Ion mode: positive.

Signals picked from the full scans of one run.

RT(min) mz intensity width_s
3.47 693.073 4.4e1 2
3.48 259.112 3.3e1 9
3.48 316.220 2.6e1 3
3.48 377.178 2.3e1 4
3.49 583.163 4.5e1 3
3.49 653.129 2.0e1 6
3.51 128.951 4.2e1 7
3.51 613.151 4.0e1 4
3.51 111.020 2.5e1 18
3.51 186.957 2.4e1 6
3.54 417.231 2.6e1 3
3.55 334.035 7.1e1 3
3.55 363.099 6.1e1 3
3.55 594.799 5.1e1 3
3.55 370.204 4.2e1 2
3.55 342.173 4.1e1 4
3.56 743.201 8.0e1 3
3.56 127.075 6.8e1 2
3.56 233.983 3.0e1 2
3.57 439.192 2.9e1 7
3.58 111.017 2.1e1 4
3.59 634.060 5.4e1 3
3.59 680.057 3.5e1 3
3.60 607.601 7.5e1 2
3.60 681.071 3.8e1 3
3.60 619.093 3.4e1 3
3.60 1193.264 2.8e1 2
3.61 436.174 7.9e1 11
3.61 597.136 6.1e1 2
3.61 609.099 4.3e1 3
3.62 427.157 4.2e1 3
3.62 694.061 1.9e1 3
3.63 481.106 2.5e1 2
3.64 693.086 4.5e1 4
3.64 177.054 7.3e1 4
3.65 728.212 2.5e1 3
3.65 382.246 1.8e1 2
3.66 295.163 6.9e1 2
3.66 489.094 3.6e1 4
3.66 431.082 2.8e1 4
3.67 431.087 2.7e1 5
3.67 263.141 2.4e1 4
3.68 452.164 2.7e1 2
3.69 293.114 4.1e1 3
3.70 359.231 2.6e1 3
3.70 565.152 2.2e1 5
3.71 773.206 8.3e1 2
3.71 655.184 4.3e1 2
3.71 186.959 2.3e1 11
3.72 743.194 7.2e1 7
3.72 243.046 5.7e1 2
3.72 111.021 2.3e1 9
3.74 128.951 3.9e1 7
3.75 727.211 4.6e1 2
3.76 141.957 2.7e1 5
3.81 407.166 4.4e1 9
3.81 605.131 2.4e1 5
3.81 629.142 2.0e1 2
3.81 201.121 1.8e1 7
3.81 680.063 6.5e1 4
3.81 585.167 6.0e1 4
3.81 681.071 5.2e1 4
3.81 607.595 5.2e1 6
3.81 1217.217 4.2e1 5
3.81 724.054 1.9e1 5
3.83 728.213 5.6e1 3
3.83 729.207 2.3e1 3
3.84 598.144 2.6e1 4
3.84 128.950 2.4e1 6
3.85 988.317 4.7e1 4
3.86 635.069 7.2e1 2
3.86 604.133 5.9e1 7
3.86 1743.447 8.0e1 5
3.86 583.360 6.4e1 6
3.86 461.103 3.6e1 5
3.86 986.299 2.6e1 5
3.87 600.107 4.7e1 3
3.87 302.201 2.5e1 5
3.88 1167.270 7.1e1 3
3.88 619.082 3.8e1 3
3.88 359.222 2.1e1 3
3.89 588.138 6.2e1 3
3.89 566.852 5.3e1 4
3.89 1198.213 3.0e1 4
3.89 529.130 2.2e1 4
3.90 625.170 5.7e1 3
3.91 723.084 7.4e1 2
3.91 1175.306 6.7e1 2
3.91 1228.221 4.1e1 2
3.91 177.053 1.9e1 6
3.92 1785.427 4.6e1 2
3.92 209.153 7.5e1 4
3.92 627.155 7.0e1 3
3.92 634.135 6.6e1 5
3.92 1884.380 3.3e1 3
3.93 616.155 4.7e1 4
3.93 411.191 2.9e1 4
3.93 1854.425 2.0e1 3
3.94 625.153 3.7e1 4
3.94 333.039 2.3e1 2
3.94 754.052 1.8e1 4
3.95 545.038 3.1e1 3
3.96 681.163 2.5e1 4
3.97 787.204 4.4e1 3
3.97 1279.551 2.0e1 2
3.97 640.268 8.4e1 3
3.97 727.209 7.2e1 4
3.97 141.959 2.7e1 9
3.98 175.145 5.5e1 3
3.98 325.138 5.1e1 3
4.00 635.291 2.2e1 4
4.01 128.953 4.1e1 7
4.01 355.064 2.5e1 4
4.01 635.304 2.1e1 6
4.01 186.954 2.0e1 8
4.02 207.138 4.1e1 3
4.02 263.140 2.2e1 7
4.03 357.112 7.4e1 3
4.03 610.259 6.5e1 2
4.03 442.127 3.6e1 2
4.03 660.805 5.1e1 3
4.03 661.296 3.3e1 2
4.03 561.035 2.8e1 2
4.04 272.112 6.5e1 4
4.05 618.065 5.5e1 2
4.05 437.222 3.9e1 2
4.05 665.074 2.8e1 5
4.06 1130.300 5.0e1 2
4.07 959.154 2.7e1 3
4.08 728.212 8.0e1 3
4.08 433.108 7.0e1 6
4.08 925.197 6.6e1 2
4.08 361.051 6.6e1 3
4.08 342.077 6.2e1 3
4.08 1294.200 5.5e1 3
4.09 304.165 5.7e1 3
4.10 293.064 3.6e1 4
4.10 592.256 3.1e1 6
4.12 413.082 1.9e1 3
4.13 151.039 7.3e1 3
4.13 447.091 6.8e1 2
4.13 589.264 2.9e1 4
4.13 177.111 1.9e1 2
4.14 375.121 6.8e1 3
4.14 883.415 2.6e1 4
4.14 774.195 4.8e1 3
4.15 618.063 7.7e1 4
4.15 1131.307 4.6e1 4
4.15 529.135 3.3e1 4
4.15 691.657 2.6e1 3
4.15 957.149 2.2e1 5
4.16 1184.215 6.9e1 3
4.16 566.368 5.4e1 5
4.16 445.114 4.9e1 3
4.16 1746.379 4.7e1 4
4.16 1748.373 4.2e1 3
4.16 591.603 3.7e1 4
4.16 1716.426 2.8e1 2
4.17 664.070 6.3e1 4
4.17 610.259 5.6e1 8
4.17 603.115 4.3e1 5
4.17 569.985 3.9e1 3
4.17 1696.467 3.3e1 3
4.18 330.545 3.4e1 3
4.19 199.057 2.7e1 3
4.19 389.171 1.8e1 5
4.20 181.050 6.8e1 4
4.20 159.101 5.5e1 3
4.20 665.271 1.9e1 3
4.21 692.609 2.0e1 2
4.22 634.220 4.2e1 3
4.22 692.115 2.2e1 4
4.23 141.958 3.4e1 6
4.23 655.189 2.8e1 3
4.23 128.950 2.8e1 7
4.25 581.140 2.9e1 6
4.25 481.133 5.1e1 3
4.25 369.122 2.8e1 3
4.27 449.101 6.6e1 4
4.27 633.112 4.5e1 2
4.28 1806.460 2.8e1 2
4.29 1837.385 7.7e1 3
4.29 1190.324 7.4e1 3
4.29 1839.417 4.3e1 3
4.29 653.075 1.8e1 5
4.29 1841.377 1.8e1 3
4.30 1227.273 3.4e1 4
4.30 536.226 2.6e1 3
4.30 633.123 6.1e1 3
4.30 651.084 5.0e1 3
4.30 529.040 4.6e1 4
4.30 918.354 2.4e1 8
4.30 738.069 2.3e1 3
4.31 945.640 2.3e1 4
4.31 325.045 1.9e1 4
4.32 577.160 6.9e1 3
4.32 666.210 5.0e1 4
4.33 612.154 2.1e1 4
4.34 787.225 3.6e1 4
4.35 186.954 2.3e1 5
4.36 608.953 3.9e1 4
4.36 581.147 2.3e1 4
4.36 579.161 4.1e1 4
4.36 128.949 3.5e1 7
4.36 141.962 2.7e1 4
4.38 536.226 5.0e1 3
4.38 518.221 3.9e1 5
4.38 426.021 2.6e1 2
4.39 337.058 6.5e1 2
4.39 1567.322 4.6e1 2
4.39 202.089 4.4e1 2
4.39 773.206 2.9e1 3
4.39 813.123 2.4e1 3
4.39 795.144 2.2e1 3
4.41 1381.366 7.3e1 3
4.41 1465.285 5.2e1 3
4.41 1251.341 2.7e1 3
4.41 316.225 2.2e1 3
4.42 801.179 5.5e1 3
4.42 373.244 4.7e1 3
4.42 682.150 4.6e1 2
4.42 1433.340 4.3e1 3
4.42 840.116 2.7e1 4
4.42 842.140 2.1e1 4
4.43 624.152 7.3e1 4
4.43 1413.393 4.8e1 3
4.43 786.202 3.8e1 3
4.43 841.114 3.3e1 4
4.43 1928.480 3.2e1 3
4.44 219.103 4.7e1 4
4.44 663.131 4.7e1 4
4.44 1247.327 2.6e1 3
4.45 559.055 2.3e1 6
4.45 657.163 2.3e1 5
4.45 339.068 2.3e1 3
4.46 528.282 2.9e1 4
4.46 141.962 2.3e1 3
4.47 209.081 2.1e1 3
4.47 565.158 5.8e1 5
4.47 612.160 2.4e1 8
4.48 736.738 8.4e1 4
4.48 346.231 2.8e1 3
4.48 235.180 2.4e1 3
4.49 113.964 4.7e1 15
4.49 475.235 3.0e1 3
4.49 737.730 3.0e1 4
4.49 235.174 2.0e1 6
4.50 772.214 5.0e1 3
4.51 611.156 7.6e1 8
4.51 536.217 4.7e1 4
4.52 514.901 3.0e1 3
4.52 597.166 5.8e1 3
4.52 374.222 5.7e1 4
4.52 654.126 5.1e1 3
4.52 578.145 2.1e1 3
4.53 332.215 7.2e1 3
4.54 186.958 3.2e1 8
4.54 581.164 2.3e1 5
4.55 637.166 4.1e1 4
4.56 423.128 2.8e1 4
4.57 497.218 2.1e1 4
4.59 158.961 8.0e1 25
4.59 302.205 4.9e1 3
4.60 611.156 5.8e1 6
4.60 461.761 5.6e1 3
4.62 767.155 3.3e1 3
4.63 342.216 4.1e1 5
4.63 565.156 3.8e1 3
4.63 363.140 3.1e1 4
4.63 756.333 3.0e1 3
4.63 370.245 7.7e1 4
4.63 409.111 6.6e1 3
4.64 404.152 2.5e1 3
4.65 137.060 5.9e1 3
4.65 565.144 3.4e1 3
4.65 578.154 2.9e1 4
4.65 526.094 2.0e1 2
4.66 544.175 6.6e1 3
4.66 627.174 2.4e1 6
4.66 359.143 2.4e1 3
4.66 207.140 2.2e1 2
4.67 521.186 2.6e1 3
4.67 779.168 2.2e1 4
4.68 626.180 3.4e1 8
4.69 313.134 3.3e1 5
4.69 344.250 3.2e1 3
4.69 165.052 2.9e1 3
4.69 545.196 5.7e1 3
4.69 540.242 4.5e1 4
4.72 469.182 4.8e1 4
4.72 565.152 1.8e1 5
4.74 831.227 6.4e1 3
4.74 141.959 3.4e1 24
4.74 437.984 2.9e1 3
4.75 907.242 5.0e1 4
4.75 577.968 1.9e1 4
4.76 866.952 2.8e1 5
4.76 735.885 2.3e1 5
4.77 111.019 3.5e1 26
4.77 578.150 3.5e1 6
4.77 626.286 1.9e1 4
4.80 113.962 4.7e1 7
4.80 578.160 3.9e1 4
4.82 758.006 7.6e1 4
4.83 758.685 6.3e1 3
4.83 128.951 4.3e1 23
4.83 759.019 3.6e1 3
4.83 429.074 1.9e1 4
4.84 854.134 7.9e1 3
4.84 678.088 3.6e1 3
4.84 679.095 3.1e1 4
4.84 1137.020 1.9e1 3
4.84 417.159 1.9e1 4
4.85 624.275 3.3e1 6
4.85 827.665 2.8e1 3
4.85 813.668 2.2e1 4
4.85 763.180 7.8e1 5
4.85 855.137 7.7e1 4
4.85 804.017 6.3e1 3
4.85 1293.343 5.2e1 3
4.85 812.668 3.4e1 3
4.86 177.055 5.9e1 6
4.86 1233.323 3.1e1 3
4.86 1593.405 3.1e1 3
4.86 1544.420 2.4e1 3
4.87 1263.336 8.0e1 3
4.87 1564.337 6.8e1 3
4.87 1512.420 5.0e1 4
4.87 1563.411 4.1e1 4
4.87 809.157 3.2e1 4
4.87 741.673 1.9e1 3
4.88 770.197 7.7e1 5
4.88 797.659 4.0e1 4
4.88 786.198 2.7e1 3
4.88 914.121 2.2e1 4
4.89 785.184 3.7e1 4
4.89 648.078 3.6e1 4
4.89 413.058 3.5e1 5
4.89 769.191 3.5e1 4
4.89 787.201 2.7e1 3
4.89 433.107 2.2e1 3
4.90 649.070 2.8e1 4
4.90 525.138 1.8e1 3
4.90 729.345 1.9e1 5
4.91 385.123 8.0e1 3
4.91 625.171 6.2e1 6
4.93 463.119 7.0e1 2
4.95 717.203 6.0e1 4
4.95 596.275 4.0e1 4
4.95 175.147 2.6e1 4
4.96 717.193 4.8e1 5
4.96 273.166 2.5e1 4
4.96 579.167 8.3e1 5
4.96 401.151 5.2e1 3
4.96 707.228 3.3e1 4
4.97 158.963 7.8e1 8
4.97 355.116 6.6e1 4
4.97 581.151 5.3e1 4
4.97 495.132 4.1e1 5
4.97 519.241 3.1e1 4
4.99 141.963 2.6e1 4
4.99 347.069 2.6e1 3
5.00 700.184 8.3e1 4
5.00 671.188 7.2e1 6
5.00 578.158 4.9e1 6
5.00 624.276 2.2e1 4
5.01 285.167 4.6e1 3
5.02 672.201 3.7e1 4
5.02 595.276 2.4e1 4
5.02 207.104 2.1e1 4
5.03 802.229 3.3e1 5
5.03 738.099 3.1e1 3
5.04 661.166 5.7e1 3
5.04 209.152 4.8e1 3
5.04 493.129 3.7e1 4
5.04 702.170 3.4e1 3
5.04 734.125 2.3e1 2
5.05 561.161 2.6e1 3
5.05 534.211 2.5e1 6
5.05 341.137 2.1e1 3
5.07 656.190 3.1e1 4
5.08 113.962 5.0e1 8
5.08 141.961 3.3e1 10
5.08 689.196 2.9e1 3
5.10 509.130 5.8e1 4
5.11 307.102 7.4e1 4
5.11 442.222 5.7e1 4
5.11 470.262 5.4e1 3
5.11 163.061 3.5e1 3
5.12 838.730 4.4e1 3
5.12 838.385 4.2e1 4
5.12 478.104 3.6e1 3
5.12 127.039 3.2e1 4
5.12 479.121 2.9e1 4
5.12 647.162 2.2e1 4
5.13 552.250 4.5e1 4
5.13 763.179 4.4e1 3
5.13 186.961 3.0e1 6
5.14 787.210 7.5e1 4
5.14 569.185 5.2e1 4
